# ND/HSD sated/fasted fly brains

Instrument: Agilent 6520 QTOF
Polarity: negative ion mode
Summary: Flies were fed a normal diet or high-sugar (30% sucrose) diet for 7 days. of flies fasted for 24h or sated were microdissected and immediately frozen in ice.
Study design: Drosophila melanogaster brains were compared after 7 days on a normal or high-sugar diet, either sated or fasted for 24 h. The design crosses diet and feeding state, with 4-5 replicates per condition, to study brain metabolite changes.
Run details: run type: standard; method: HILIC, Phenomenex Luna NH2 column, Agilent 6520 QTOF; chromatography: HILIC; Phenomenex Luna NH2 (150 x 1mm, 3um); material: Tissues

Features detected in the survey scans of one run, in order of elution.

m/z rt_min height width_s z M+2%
432.831 22.45 6.4e2 18 - -
672.757 22.45 5.6e2 12 - -
637.792 22.45 5.2e2 15 - -
175.954 22.45 5.2e2 9 - -
196.905 22.47 1.2e3 28 - -
285.047 22.47 6.3e2 36 - -
252.919 22.47 5.6e2 10 - -
211.920 22.47 5.2e2 17 - -
330.905 22.49 9.9e2 14 - -
276.931 22.49 5.3e2 9 - -
354.856 22.50 1.1e3 26 - -
413.875 22.52 9.2e2 22 - -
165.134 22.52 7.9e2 39 - -
254.957 22.52 7.8e2 9 - -
176.982 22.52 6.7e2 13 - -
319.886 22.52 5.3e2 20 - -
491.803 22.54 5.8e2 25 - -
176.931 22.55 1.1e3 27 - -
287.911 22.55 7.9e2 48 - -
516.800 22.55 6.5e2 17 - -
134.972 22.57 1.1e3 50 - -
176.977 22.57 6.8e2 4 - -
186.975 22.59 1.3e3 38 - -
431.831 22.59 5.9e2 12 - -
356.994 22.59 5.3e2 38 - -
622.827 22.60 6.1e2 33 - -
254.906 22.62 1.3e3 7 - -
114.927 22.62 1.1e3 71 - -
270.930 22.62 7.8e2 22 - -
330.846 22.62 6.5e2 27 - -
275.878 22.62 6.5e2 19 - -
392.855 22.62 6.3e2 13 - -
177.042 22.62 6.0e2 9 - -
276.879 22.62 5.9e2 27 - -
366.883 22.62 5.2e2 9 - -
413.824 22.64 9.8e2 10 - -
551.816 22.64 6.5e2 15 - -
413.857 22.65 1.0e3 7 - -
255.232 22.65 9.5e2 6 - -
356.845 22.67 6.2e2 13 - -
